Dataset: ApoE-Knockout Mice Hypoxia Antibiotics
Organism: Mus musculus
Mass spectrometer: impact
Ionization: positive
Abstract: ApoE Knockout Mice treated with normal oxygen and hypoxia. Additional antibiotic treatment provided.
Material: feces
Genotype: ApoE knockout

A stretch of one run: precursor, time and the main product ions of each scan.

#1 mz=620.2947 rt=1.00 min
540.0058, 100 | 477.9907, 41 | 558.0159, 34 | 475.9940, 26 | 393.9700, 24
455.9876, 21 | 413.9747, 13 | 351.9603, 11 | 415.9728, 11 | 331.9526, 10
541.0101, 10 | 289.9424, 9 | 457.9832, 9 | 245.9376, 7 | 333.9499, 7
125.9901, 6 | 269.9376, 6 | 291.9379, 6 | 274.9292, 5 | 287.9472, 5
248.9801, 5 | 371.9683, 5 | 349.9663, 5 | 411.9814, 5 | 602.0212, 5
311.9471, 4 | 494.0012, 4 | 496.0012, 4 | 292.9219, 4 | 267.9418, 4
395.9687, 4 | 559.0236, 4 | 478.9935, 4 | 373.9670, 4 | 248.9165, 3
270.9847, 3

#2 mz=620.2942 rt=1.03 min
540.0058, 100 | 477.9889, 40 | 558.0156, 28 | 393.9720, 27 | 475.9931, 24
455.9868, 18 | 413.9770, 16 | 415.9714, 14 | 331.9532, 14 | 351.9597, 10
541.0073, 9 | 289.9419, 8 | 353.9554, 7 | 457.9821, 7 | 291.9377, 7
395.9665, 7 | 269.9334, 6 | 373.9655, 6 | 245.9390, 5 | 478.9872, 5
309.9538, 5 | 287.9478, 5 | 311.9495, 5 | 333.9486, 5 | 290.9277, 5
292.9264, 5 | 204.9736, 5 | 494.0013, 4 | 274.9315, 4 | 247.9300, 4
125.9906, 3 | 542.0137, 3 | 329.9570, 3 | 332.9374, 3 | 391.9759, 3
411.9798, 3

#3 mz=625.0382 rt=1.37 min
622.0285, 100 | 623.0308, 34 | 540.0057, 17 | 477.9873, 8 | 475.9933, 6
558.0181, 5 | 393.9722, 4 | 413.9747, 4 | 455.9879, 4 | 541.0091, 3
289.9448, 3 | 331.9550, 3 | 478.9935, 2 | 415.9709, 2 | 269.9358, 2
290.9264, 2 | 559.0170, 2 | 476.9955, 2 | 351.9573, 2 | 287.9466, 2
457.9845, 2 | 125.9904, 1 | 274.9304, 1 | 291.9393, 1 | 248.9806, 1
414.9733, 1 | 352.9486, 1 | 247.9315, 1 | 349.9659, 1 | 332.9475, 1
311.9482, 1 | 353.9586, 1 | 245.9339, 1

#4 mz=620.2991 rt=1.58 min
540.0059, 100 | 558.0168, 45 | 477.9897, 39 | 393.9709, 27 | 475.9925, 24
455.9867, 21 | 331.9536, 17 | 415.9719, 15 | 413.9773, 14 | 289.9433, 10
541.0091, 10 | 291.9346, 7 | 351.9606, 7 | 391.9720, 7 | 269.9380, 6
395.9626, 6 | 287.9454, 6 | 333.9483, 6 | 373.9636, 5 | 290.9276, 5
457.9805, 5 | 254.9238, 5 | 329.9583, 5 | 353.9558, 5 | 186.9606, 4
478.9829, 4 | 311.9466, 4 | 292.9246, 4 | 204.9720, 4 | 559.0237, 4
334.9328, 4 | 371.9633, 4 | 190.9717, 4 | 247.9333, 4 | 268.9864, 4
332.9378, 4

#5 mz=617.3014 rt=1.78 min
540.0068, 100 | 115.0848, 94 | 363.1871, 52 | 302.1011, 52 | 477.9905, 51
187.1498, 40 | 231.0586, 38 | 143.0823, 35 | 331.9572, 35 | 201.0830, 34
147.1114, 34 | 203.0664, 33 | 159.0766, 32 | 549.2812, 32 | 373.1246, 31
297.1198, 31 | 187.0695, 30 | 455.9942, 30 | 143.1123, 29 | 558.0152, 29
240.1322, 27 | 215.1396, 27 | 351.9643, 26 | 348.1336, 25 | 129.0993, 24
284.1988, 23 | 199.0720, 23 | 213.1239, 23 | 276.1540, 23 | 415.9671, 23
157.1370, 21 | 345.1374, 21 | 355.1290, 21 | 243.1340, 21 | 147.0758, 20
252.1092, 20

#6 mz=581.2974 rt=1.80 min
202.0816, 100 | 273.1171, 39 | 457.2761, 24 | 157.0607, 21 | 261.1538, 21
169.1340, 17 | 203.0846, 16 | 174.0874, 15 | 268.1264, 15 | 185.0563, 14
110.0718, 13 | 120.0798, 12 | 197.1274, 11 | 173.1273, 11 | 147.1134, 11
274.1219, 11 | 185.0917, 10 | 228.0980, 10 | 297.1565, 10 | 284.1115, 10
311.1669, 10 | 217.1158, 9 | 375.1683, 9 | 129.1013, 9 | 245.1279, 8
157.0973, 8 | 244.1273, 8 | 347.1715, 8 | 454.2691, 8 | 175.0888, 8
127.0575, 8 | 226.1211, 8 | 187.0690, 8 | 216.1035, 8 | 468.1843, 8
227.1037, 8

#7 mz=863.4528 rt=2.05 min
348.2030, 100 | 863.4495, 95 | 835.3832, 63 | 543.3111, 63 | 110.0695, 60
159.0744, 60 | 551.2469, 57 | 736.3268, 54 | 317.1442, 53 | 228.0950, 52
313.1487, 48 | 680.3710, 47 | 180.1001, 41 | 836.3966, 40 | 719.3051, 39
387.1751, 38 | 246.1111, 38 | 198.0887, 37 | 212.1022, 36 | 216.0977, 35
333.1555, 35 | 235.1155, 34 | 478.2545, 34 | 349.2018, 34 | 648.2631, 33
375.1683, 32 | 279.1459, 31 | 304.1656, 31 | 533.2364, 29 | 186.0876, 28
285.1563, 28 | 183.1132, 28 | 386.1643, 28 | 854.4410, 28 | 303.1699, 28
665.2897, 27

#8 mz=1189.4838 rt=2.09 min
462.2658, 100 | 480.2770, 72 | 498.2863, 57 | 463.2692, 28 | 481.2788, 19
516.2974, 16 | 499.2895, 15 | 1031.5859, 13 | 478.2602, 12 | 1013.5761, 11
337.2510, 11 | 1032.5923, 8 | 1111.5409, 8 | 514.2828, 8 | 464.2668, 7
1014.5803, 6 | 479.2606, 5 | 482.2770, 5 | 1112.5461, 5 | 496.2713, 5
460.2482, 4 | 1093.5289, 4 | 1029.5698, 4 | 338.2563, 4 | 500.2884, 3
319.2402, 3 | 517.3042, 3 | 995.5628, 3 | 461.2502, 3 | 1011.5580, 3
126.0214, 2 | 515.2846, 2 | 1094.5332, 2 | 1109.5314, 2 | 596.2505, 2
1110.5239, 2

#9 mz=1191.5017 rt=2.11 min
462.2663, 100 | 480.2769, 79 | 498.2877, 59 | 463.2685, 29 | 481.2791, 24
499.2902, 15 | 516.2971, 15 | 1031.5912, 13 | 337.2506, 13 | 1013.5782, 12
1111.5444, 10 | 1014.5793, 8 | 464.2649, 7 | 1032.5944, 6 | 482.2767, 6
517.3005, 5 | 500.2890, 5 | 1112.5497, 5 | 338.2550, 4 | 1015.5792, 4
1113.5464, 4 | 1093.5356, 4 | 1033.5950, 3 | 478.2630, 3 | 518.3023, 2
995.5634, 2 | 1094.5400, 2 | 996.5715, 2 | 1191.5004, 2 | 465.2717, 2
420.2221, 2 | 997.5764, 2 | 126.0205, 2 | 483.2786, 1 | 320.1583, 1
1011.5586, 1

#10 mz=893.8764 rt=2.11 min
462.2666, 100 | 480.2754, 38 | 463.2672, 27 | 498.2853, 21 | 337.2513, 19
499.2880, 11 | 481.2795, 11 | 464.2653, 10 | 338.2569, 5 | 516.2962, 5
319.2434, 4 | 482.2753, 4 | 208.0611, 4 | 126.0210, 3 | 227.1453, 3
478.2587, 2 | 517.3035, 2 | 209.1350, 2 | 185.1331, 2 | 352.1599, 2
465.2718, 2 | 500.2863, 2 | 159.1124, 2 | 213.1619, 1 | 355.2555, 1
228.1449, 1 | 243.1774, 1 | 320.2464, 1 | 278.2053, 1 | 496.2683, 1
420.2191, 1 | 227.1829, 1 | 161.1302, 1 | 183.1159, 1 | 483.2843, 1
320.1599, 1

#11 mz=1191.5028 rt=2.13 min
462.2669, 100 | 480.2764, 85 | 498.2872, 61 | 463.2698, 34 | 481.2778, 26
499.2904, 17 | 1031.5853, 14 | 516.2960, 13 | 1013.5791, 12 | 337.2518, 11
1111.5406, 9 | 482.2788, 8 | 464.2700, 8 | 1032.5916, 7 | 1014.5776, 6
500.2900, 5 | 1112.5525, 5 | 338.2537, 5 | 1033.5981, 4 | 1093.5350, 4
1113.5405, 4 | 1015.5786, 3 | 517.2988, 3 | 996.5703, 3 | 995.5659, 3
498.1947, 3 | 126.0216, 2 | 1191.5083, 2 | 1034.5854, 2 | 319.2375, 2
465.2685, 2 | 483.2817, 2 | 1094.5403, 2 | 518.2932, 2 | 596.2608, 2
478.2611, 2

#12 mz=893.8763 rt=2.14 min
462.2664, 100 | 480.2757, 34 | 463.2688, 34 | 337.2519, 33 | 498.2837, 27
481.2836, 12 | 464.2677, 12 | 126.0214, 10 | 208.0635, 7 | 338.2523, 7
319.2424, 7 | 516.2958, 7 | 227.1407, 6 | 352.1581, 6 | 499.2929, 5
209.1306, 4 | 500.2930, 3 | 186.0822, 3 | 482.2838, 3 | 480.1397, 3
463.2148, 3 | 642.2917, 3 | 465.2683, 3 | 257.1678, 3 | 199.1517, 3
194.1249, 3 | 523.3561, 3 | 534.1984, 3 | 227.1031, 2 | 229.1241, 2
354.1692, 2 | 517.3041, 2 | 355.2581, 2 | 597.3621, 2 | 127.0198, 2
136.0698, 2
